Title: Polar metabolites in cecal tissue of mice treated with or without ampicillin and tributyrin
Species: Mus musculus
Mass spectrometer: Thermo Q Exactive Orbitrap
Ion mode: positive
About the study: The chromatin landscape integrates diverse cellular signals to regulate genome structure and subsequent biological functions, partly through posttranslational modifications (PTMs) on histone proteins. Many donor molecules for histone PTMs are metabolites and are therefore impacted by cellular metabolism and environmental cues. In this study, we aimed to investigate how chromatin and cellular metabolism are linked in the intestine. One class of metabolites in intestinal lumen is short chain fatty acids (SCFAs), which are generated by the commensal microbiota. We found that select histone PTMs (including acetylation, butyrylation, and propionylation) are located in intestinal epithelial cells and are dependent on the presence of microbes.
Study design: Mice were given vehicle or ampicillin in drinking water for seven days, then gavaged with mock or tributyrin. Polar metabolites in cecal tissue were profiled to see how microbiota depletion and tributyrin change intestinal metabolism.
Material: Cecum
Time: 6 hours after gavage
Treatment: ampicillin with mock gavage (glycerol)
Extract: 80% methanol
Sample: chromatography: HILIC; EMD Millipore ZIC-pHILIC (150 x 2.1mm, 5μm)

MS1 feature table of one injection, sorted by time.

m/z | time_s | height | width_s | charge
124.059 | 954 | 5.9e4 | 198 | -
139.050 | 954 | 4.9e4 | 162 | -
73.065 | 954 | 4.2e4 | 27 | -
497.057 | 954 | 1.0e5 | 12 | 1
519.040 | 954 | 6.6e4 | 12 | 1
325.043 | 956 | 2.6e5 | 16 | 1
166.086 | 956 | 9.0e4 | 231 | -
333.140 | 956 | 5.6e4 | 12 | -
331.054 | 956 | 4.8e4 | 12 | -
622.034 | 956 | 4.9e4 | 12 | 1
100.039 | 958 | 1.1e5 | 175 | -
450.019 | 958 | 1.7e5 | 14 | 1
465.993 | 958 | 7.8e4 | 14 | 1
185.128 | 960 | 3.2e5 | 21 | 2
151.035 | 960 | 2.7e5 | 61 | 1
369.249 | 960 | 2.3e5 | 19 | -
260.053 | 960 | 2.2e5 | 14 | -
381.150 | 960 | 4.1e4 | 12 | -
855.066 | 960 | 4.9e4 | 12 | 1
558.061 | 960 | 4.3e4 | 10 | -
381.100 | 962 | 4.5e5 | 15 | 1
397.074 | 962 | 3.1e5 | 17 | -
262.103 | 962 | 2.7e5 | 15 | 1
176.067 | 962 | 1.6e5 | 14 | -
214.647 | 962 | 1.4e5 | 21 | 2
338.341 | 962 | 8.6e4 | 171 | -
145.061 | 962 | 4.3e4 | 8 | -
639.124 | 962 | 9.6e4 | 17 | 1
661.055 | 962 | 8.3e4 | 12 | 1
536.079 | 962 | 6.9e4 | 12 | 1
471.089 | 962 | 4.9e4 | 12 | 1
114.091 | 963 | 4.4e5 | 17 | -
353.134 | 963 | 8.5e4 | 17 | -
462.182 | 964 | 8.8e4 | 17 | 1
872.089 | 964 | 4.3e4 | 12 | 1
296.064 | 965 | 1.8e5 | 15 | -
376.145 | 965 | 1.4e5 | 19 | -
179.055 | 965 | 1.0e5 | 21 | -
196.080 | 965 | 4.9e4 | 54 | -
192.069 | 965 | 4.5e4 | 15 | -
639.072 | 966 | 5.6e5 | 13 | 1
850.108 | 966 | 1.5e5 | 12 | 1
570.154 | 966 | 8.4e4 | 13 | 1
592.136 | 966 | 7.0e4 | 13 | 1
630.071 | 966 | 4.6e4 | 25 | 1
507.100 | 966 | 4.3e4 | 13 | 1
423.130 | 967 | 4.7e5 | 15 | 1
104.107 | 967 | 4.0e5 | 8 | -
234.025 | 967 | 3.2e5 | 19 | -
249.999 | 967 | 2.8e5 | 19 | -
137.046 | 967 | 2.4e5 | 10 | -
290.020 | 967 | 2.3e5 | 15 | -
216.014 | 967 | 2.1e5 | 19 | -
219.134 | 967 | 1.9e5 | 19 | -
277.139 | 967 | 1.3e5 | 17 | -
359.118 | 967 | 1.3e5 | 15 | -
395.109 | 967 | 1.1e5 | 15 | -
133.074 | 967 | 8.4e4 | 13 | -
247.140 | 967 | 8.0e4 | 27 | -
231.988 | 967 | 7.2e4 | 19 | -
152.055 | 967 | 6.6e4 | 17 | -
195.016 | 967 | 6.4e4 | 11 | -
405.068 | 967 | 5.2e4 | 8 | -
199.132 | 967 | 4.9e4 | 27 | -
197.066 | 967 | 4.9e4 | 15 | -
261.120 | 967 | 4.8e4 | 43 | -
336.048 | 967 | 4.6e4 | 10 | -
182.081 | 967 | 4.2e4 | 154 | -
445.061 | 968 | 4.2e5 | 15 | 1
845.150 | 968 | 2.6e5 | 10 | 1
656.097 | 968 | 2.2e5 | 13 | 1
519.127 | 968 | 1.8e5 | 17 | 1
461.035 | 968 | 1.7e5 | 13 | 1
483.046 | 968 | 1.7e5 | 13 | 1
559.106 | 968 | 9.1e4 | 15 | -
867.132 | 968 | 8.7e4 | 11 | 1
672.070 | 968 | 7.4e4 | 13 | 1
676.071 | 968 | 4.6e4 | 13 | 1
841.106 | 968 | 4.5e4 | 17 | 1
465.035 | 968 | 4.3e4 | 13 | -
204.087 | 969 | 3.2e5 | 17 | 1
325.102 | 969 | 2.6e5 | 15 | -
213.040 | 969 | 2.5e5 | 15 | -
343.112 | 969 | 2.5e5 | 11 | -
301.152 | 969 | 1.8e5 | 17 | -
205.154 | 969 | 1.7e5 | 21 | -
235.092 | 969 | 1.6e5 | 17 | -
194.032 | 969 | 1.1e5 | 11 | -
274.092 | 969 | 9.6e4 | 15 | -
138.055 | 969 | 8.3e4 | 23 | -
315.106 | 969 | 7.2e4 | 11 | -
247.129 | 969 | 4.5e4 | 13 | -
157.170 | 969 | 4.4e4 | 141 | -
819.124 | 970 | 1.6e5 | 13 | 1
616.045 | 970 | 6.8e4 | 15 | 1
596.240 | 970 | 5.5e4 | 19 | 1
507.133 | 970 | 4.7e4 | 13 | 1
625.115 | 970 | 4.6e4 | 17 | 1
72.988 | 971 | 2.7e5 | 17 | -
168.065 | 971 | 4.9e4 | 23 | -
450.127 | 971 | 2.3e5 | 17 | 1
771.125 | 971 | 2.0e5 | 11 | 1
664.172 | 971 | 1.7e5 | 15 | 1
535.095 | 971 | 1.3e5 | 13 | 1
775.133 | 971 | 1.2e5 | 11 | 1
826.190 | 971 | 1.1e5 | 15 | 1
661.163 | 971 | 4.7e4 | 17 | 1
324.059 | 973 | 3.5e5 | 15 | 1
278.087 | 973 | 3.2e5 | 19 | 1
112.050 | 973 | 2.1e5 | 69 | -
292.103 | 973 | 9.0e4 | 15 | -
195.088 | 973 | 7.5e4 | 177 | -
615.154 | 973 | 5.0e5 | 15 | 1
564.098 | 973 | 2.5e5 | 11 | 1
793.108 | 973 | 4.9e4 | 13 | 1
196.039 | 975 | 5.8e5 | 21 | -
100.075 | 975 | 4.7e5 | 17 | 1
146.027 | 975 | 3.4e5 | 21 | -
137.610 | 975 | 2.4e5 | 19 | -
179.630 | 975 | 2.3e5 | 23 | -
292.114 | 975 | 1.2e5 | 17 | -
150.034 | 975 | 6.1e4 | 21 | -
130.123 | 975 | 5.2e4 | 29 | -
277.159 | 975 | 5.2e4 | 17 | -
274.212 | 975 | 4.8e4 | 19 | -
187.071 | 975 | 4.2e4 | 13 | -
582.072 | 975 | 1.6e5 | 15 | 1
598.046 | 975 | 9.2e4 | 13 | 1
617.169 | 975 | 8.2e4 | 25 | -
586.081 | 975 | 4.6e4 | 13 | -
137.046 | 977 | 6.2e5 | 15 | 1
213.094 | 977 | 6.9e4 | 13 | -
472.166 | 977 | 2.1e5 | 13 | 1
697.101 | 977 | 1.9e5 | 12 | 1
701.109 | 977 | 1.3e5 | 12 | 1
601.195 | 977 | 1.1e5 | 23 | 1
749.108 | 977 | 5.1e4 | 15 | 1
705.118 | 977 | 4.5e4 | 11 | 1
637.138 | 977 | 4.4e4 | 17 | 1
276.155 | 979 | 3.8e5 | 19 | -
72.989 | 979 | 1.7e5 | 10 | -
353.114 | 979 | 1.2e5 | 16 | -
375.044 | 979 | 6.1e4 | 12 | -
387.010 | 979 | 6.0e4 | 14 | -
330.058 | 979 | 5.8e4 | 12 | -
490.073 | 979 | 5.2e5 | 14 | 1
494.081 | 979 | 5.6e4 | 13 | 1
104.107 | 981 | 5.6e5 | 33 | -
283.045 | 981 | 2.9e5 | 18 | -
365.105 | 981 | 1.5e5 | 16 | -
216.147 | 981 | 1.4e5 | 16 | 2
228.196 | 981 | 1.0e5 | 177 | -
115.063 | 981 | 1.0e5 | 54 | -
245.042 | 981 | 9.1e4 | 17 | -
371.036 | 981 | 7.6e4 | 17 | -
220.004 | 981 | 5.9e4 | 25 | -
151.061 | 981 | 5.6e4 | 169 | -
469.106 | 981 | 1.2e5 | 14 | 1
631.093 | 981 | 8.5e4 | 12 | 1
337.171 | 983 | 4.6e5 | 21 | 1
373.244 | 983 | 3.7e5 | 19 | 1
399.144 | 983 | 1.6e5 | 23 | 1
319.161 | 983 | 1.3e5 | 14 | -
188.176 | 983 | 1.2e5 | 33 | -
381.079 | 983 | 7.8e4 | 16 | -
221.077 | 983 | 5.6e4 | 27 | -
291.130 | 983 | 4.4e4 | 16 | -
705.185 | 983 | 4.8e5 | 19 | 1
512.056 | 983 | 7.5e4 | 14 | 1
569.056 | 983 | 4.7e4 | 23 | 1
187.126 | 985 | 4.0e5 | 21 | 2
251.054 | 985 | 8.8e4 | 20 | -
484.277 | 985 | 2.8e5 | 18 | 1
100.075 | 987 | 3.4e5 | 8 | -
179.982 | 987 | 1.6e5 | 23 | -
186.124 | 987 | 8.1e4 | 23 | -
305.027 | 987 | 7.8e4 | 18 | -
542.148 | 987 | 8.1e4 | 16 | 1
526.174 | 987 | 7.9e4 | 16 | 1
252.048 | 988 | 1.1e5 | 20 | -
346.047 | 988 | 7.4e4 | 16 | -
330.073 | 988 | 5.1e4 | 18 | -
164.008 | 990 | 4.2e5 | 21 | -
309.165 | 990 | 1.6e5 | 16 | 1
290.146 | 990 | 1.3e5 | 16 | -
146.165 | 990 | 1.1e5 | 16 | -
277.095 | 990 | 1.0e5 | 25 | -
185.990 | 990 | 9.9e4 | 16 | -
201.964 | 990 | 7.3e4 | 18 | -
209.069 | 990 | 6.3e4 | 14 | -
205.035 | 990 | 5.7e4 | 20 | -
273.119 | 990 | 5.7e4 | 16 | -
120.966 | 990 | 5.1e4 | 21 | -
232.040 | 990 | 4.2e4 | 20 | -
126.091 | 992 | 3.0e5 | 16 | -
335.073 | 992 | 2.0e5 | 14 | -
304.161 | 992 | 1.3e5 | 12 | -
261.031 | 992 | 5.2e4 | 8 | -
262.139 | 992 | 5.2e4 | 12 | -
152.036 | 992 | 4.6e4 | 31 | -
286.043 | 992 | 4.4e4 | 14 | -
476.093 | 993 | 5.3e4 | 14 | 1
143.118 | 994 | 4.0e5 | 14 | 1
315.158 | 994 | 7.5e4 | 29 | -
357.055 | 994 | 4.4e4 | 14 | -
321.129 | 996 | 8.5e4 | 38 | -
248.088 | 996 | 7.8e4 | 21 | -
338.076 | 998 | 4.2e5 | 23 | 1
367.134 | 998 | 4.7e4 | 12 | -
346.040 | 998 | 4.2e4 | 12 | -
535.147 | 999 | 6.2e4 | 14 | 1
296.097 | 1000 | 3.7e5 | 25 | 1
223.075 | 1000 | 3.1e5 | 19 | 1
213.639 | 1000 | 7.2e4 | 16 | -
324.059 | 1002 | 3.2e5 | 16 | 1
72.989 | 1002 | 1.3e5 | 12 | -
278.087 | 1002 | 1.3e5 | 25 | -
295.113 | 1002 | 1.0e5 | 48 | -
389.132 | 1002 | 5.7e4 | 15 | -
261.037 | 1002 | 5.2e4 | 15 | -
283.019 | 1002 | 5.1e4 | 13 | -
73.065 | 1002 | 4.4e4 | 71 | -
538.224 | 1003 | 1.0e5 | 15 | 1
348.070 | 1004 | 1.8e5 | 36 | -
303.155 | 1004 | 8.6e4 | 21 | -
243.026 | 1004 | 8.1e4 | 23 | -
478.155 | 1004 | 4.5e4 | 19 | 1
310.087 | 1006 | 1.1e5 | 44 | -
381.079 | 1006 | 4.7e4 | 15 | -
343.123 | 1006 | 4.5e4 | 17 | -
447.068 | 1006 | 2.5e5 | 15 | 1
646.195 | 1006 | 6.9e4 | 25 | 1
608.239 | 1006 | 5.5e4 | 19 | 1
527.158 | 1008 | 6.2e5 | 23 | 1
482.170 | 1008 | 1.6e5 | 17 | 1
104.107 | 1010 | 3.6e5 | 7 | -
360.150 | 1010 | 1.1e5 | 17 | -
543.132 | 1010 | 4.2e5 | 19 | 1
120.065 | 1012 | 4.0e5 | 135 | -
303.118 | 1012 | 1.1e5 | 15 | -
85.028 | 1012 | 1.0e5 | 15 | -
180.086 | 1012 | 1.0e5 | 21 | -
152.071 | 1012 | 9.5e4 | 118 | -
325.113 | 1012 | 9.0e4 | 15 | -
256.165 | 1012 | 8.8e4 | 164 | -
97.028 | 1012 | 6.3e4 | 40 | -
127.039 | 1012 | 6.2e4 | 17 | -
143.154 | 1012 | 4.9e4 | 249 | -
173.092 | 1012 | 4.6e4 | 183 | -
106.075 | 1012 | 4.5e4 | 93 | -
190.157 | 1012 | 4.5e4 | 21 | -
105.067 | 1012 | 4.4e4 | 104 | -
808.247 | 1012 | 2.7e5 | 17 | 1
765.205 | 1012 | 1.2e5 | 17 | -
458.150 | 1012 | 7.9e4 | 19 | 1
342.139 | 1014 | 1.1e5 | 17 | -
247.104 | 1014 | 8.8e4 | 13 | -
243.158 | 1014 | 8.5e4 | 21 | -
145.049 | 1014 | 7.2e4 | 21 | -
114.055 | 1014 | 7.2e4 | 160 | -
233.149 | 1014 | 4.7e4 | 17 | -
176.092 | 1014 | 4.3e4 | 44 | -
770.291 | 1014 | 2.4e5 | 19 | 1
504.192 | 1014 | 1.6e5 | 19 | -
710.252 | 1014 | 1.0e5 | 17 | 1
712.286 | 1014 | 5.0e4 | 19 | 1
667.227 | 1014 | 4.4e4 | 15 | 1
803.153 | 1014 | 4.2e4 | 19 | 1
105.074 | 1015 | 3.9e5 | 152 | -
130.086 | 1015 | 2.5e5 | 128 | -
336.104 | 1015 | 1.7e5 | 15 | -
204.087 | 1015 | 1.5e5 | 28 | -
240.142 | 1015 | 1.2e5 | 150 | -
226.180 | 1015 | 9.9e4 | 173 | -
333.086 | 1015 | 7.3e4 | 28 | -
163.060 | 1015 | 5.7e4 | 19 | -
154.086 | 1015 | 4.8e4 | 135 | -
562.154 | 1016 | 1.4e5 | 17 | 1
671.201 | 1016 | 1.3e5 | 17 | 1
603.153 | 1016 | 1.0e5 | 19 | 1
870.308 | 1016 | 7.7e4 | 26 | -
846.308 | 1016 | 7.4e4 | 26 | 1
788.229 | 1016 | 5.1e4 | 15 | 1
787.175 | 1016 | 4.8e4 | 19 | 1
837.333 | 1016 | 4.2e4 | 17 | -
194.117 | 1017 | 2.2e5 | 307 | -
126.055 | 1017 | 7.5e4 | 222 | -
851.263 | 1018 | 1.5e5 | 23 | 1
676.257 | 1018 | 1.0e5 | 13 | 1
202.647 | 1019 | 3.5e5 | 17 | 2
172.116 | 1019 | 1.4e5 | 243 | -
809.169 | 1019 | 1.1e5 | 25 | 1
825.143 | 1019 | 9.3e4 | 21 | 1
708.358 | 1019 | 4.7e4 | 19 | 2
600.225 | 1019 | 4.6e4 | 15 | 1
298.059 | 1021 | 1.0e5 | 17 | -
329.098 | 1021 | 7.6e4 | 17 | -
499.224 | 1021 | 1.5e5 | 19 | 1
160.097 | 1023 | 4.7e4 | 179 | -
455.090 | 1023 | 4.3e4 | 15 | 1
106.086 | 1025 | 2.6e5 | 23 | -
298.187 | 1025 | 1.2e5 | 21 | -
233.124 | 1025 | 8.9e4 | 30 | -
147.113 | 1025 | 7.7e4 | 36 | -
380.112 | 1025 | 5.2e4 | 13 | -
216.159 | 1025 | 4.2e4 | 106 | -
171.102 | 1025 | 4.2e4 | 41 | -
244.191 | 1027 | 1.3e5 | 194 | -
319.161 | 1027 | 6.4e4 | 19 | -
191.066 | 1029 | 1.0e5 | 17 | -
61.040 | 1031 | 4.0e5 | 223 | -
529.987 | 1031 | 1.4e5 | 17 | 1
545.959 | 1031 | 7.9e4 | 17 | 1
200.164 | 1033 | 4.8e4 | 171 | -
304.161 | 1034 | 7.1e4 | 16 | -
262.139 | 1036 | 2.0e5 | 19 | -
170.117 | 1036 | 1.1e5 | 221 | -
289.114 | 1036 | 1.1e5 | 16 | -
87.055 | 1036 | 7.0e4 | 180 | -
584.088 | 1037 | 3.3e5 | 17 | 1
589.044 | 1037 | 2.0e5 | 17 | 1
605.018 | 1037 | 1.1e5 | 17 | 1
655.276 | 1037 | 6.7e4 | 19 | 1
611.026 | 1037 | 6.1e4 | 17 | 1
567.062 | 1037 | 4.4e4 | 17 | 1
104.107 | 1038 | 4.3e5 | 46 | 1
290.146 | 1038 | 2.1e5 | 16 | -
422.036 | 1038 | 1.6e5 | 17 | -
72.989 | 1038 | 1.6e5 | 31 | -
405.009 | 1038 | 1.6e5 | 16 | -
156.102 | 1038 | 9.0e4 | 208 | -
198.149 | 1038 | 4.6e4 | 141 | -
113.034 | 1038 | 4.5e4 | 81 | -
276.155 | 1038 | 4.3e4 | 17 | -
627.000 | 1039 | 6.1e4 | 17 | 1
439.156 | 1039 | 5.9e4 | 25 | 1
167.093 | 1040 | 4.4e5 | 81 | -
106.086 | 1040 | 2.8e5 | 39 | -
260.197 | 1040 | 1.9e5 | 19 | 1
386.047 | 1040 | 1.5e5 | 17 | -
152.056 | 1040 | 1.4e5 | 19 | -
277.199 | 1040 | 1.0e5 | 182 | -
402.021 | 1040 | 6.4e4 | 17 | -
366.096 | 1042 | 6.4e4 | 12 | -
132.088 | 1042 | 4.7e4 | 31 | -
727.123 | 1043 | 8.6e4 | 14 | 1
575.153 | 1043 | 4.1e4 | 16 | 1
710.364 | 1045 | 4.7e4 | 31 | -
375.223 | 1046 | 2.3e5 | 17 | 1
188.139 | 1048 | 4.3e5 | 23 | 1
139.098 | 1048 | 1.5e5 | 10 | -
316.033 | 1048 | 5.9e4 | 17 | -
328.594 | 1048 | 5.7e4 | 16 | -
709.934 | 1048 | 8.9e4 | 31 | -
710.220 | 1048 | 6.4e4 | 31 | -
828.088 | 1048 | 4.9e4 | 31 | -
174.124 | 1050 | 6.3e4 | 17 | -
101.034 | 1050 | 4.2e4 | 150 | -
654.185 | 1050 | 3.5e5 | 16 | 1
709.791 | 1050 | 6.8e4 | 29 | -
372.545 | 1052 | 5.4e4 | 12 | -
319.113 | 1052 | 4.4e4 | 14 | -
744.082 | 1052 | 2.6e5 | 16 | 1
710.077 | 1052 | 8.4e4 | 33 | -
612.180 | 1052 | 4.5e4 | 17 | -
427.095 | 1054 | 7.3e4 | 14 | -
142.948 | 1056 | 1.9e5 | 39 | -
146.980 | 1056 | 1.8e5 | 250 | -
134.045 | 1056 | 1.4e5 | 16 | -
177.050 | 1056 | 1.2e5 | 12 | -
342.202 | 1056 | 5.1e4 | 89 | -
333.059 | 1056 | 5.0e4 | 14 | -
123.594 | 1058 | 3.0e5 | 17 | -
319.150 | 1058 | 1.0e5 | 25 | -
188.128 | 1058 | 8.9e4 | 196 | -
261.037 | 1058 | 6.4e4 | 16 | -
278.881 | 1058 | 5.2e4 | 43 | -
145.097 | 1058 | 4.5e4 | 93 | -
247.178 | 1060 | 5.6e4 | 16 | -
142.948 | 1062 | 2.0e5 | 21 | -
349.135 | 1062 | 1.7e5 | 17 | 1
243.074 | 1062 | 6.3e4 | 33 | -
189.134 | 1064 | 3.3e5 | 23 | 1
320.109 | 1064 | 4.5e4 | 16 | -
846.308 | 1066 | 2.0e5 | 19 | 1
100.075 | 1067 | 4.6e5 | 77 | -
84.055 | 1067 | 1.2e5 | 240 | -
290.098 | 1067 | 5.9e4 | 14 | -
203.007 | 1067 | 5.5e4 | 66 | -
851.263 | 1068 | 2.1e5 | 19 | 1
867.237 | 1068 | 9.1e4 | 19 | 1
309.165 | 1069 | 6.4e5 | 29 | 1
139.098 | 1069 | 1.7e5 | 21 | -
242.990 | 1069 | 9.4e4 | 14 | -
216.632 | 1069 | 8.5e4 | 16 | -
222.061 | 1069 | 5.3e4 | 14 | -
261.121 | 1069 | 4.2e4 | 56 | -
263.087 | 1071 | 2.9e5 | 14 | 1
187.000 | 1071 | 8.4e4 | 21 | -
301.043 | 1071 | 6.3e4 | 14 | -
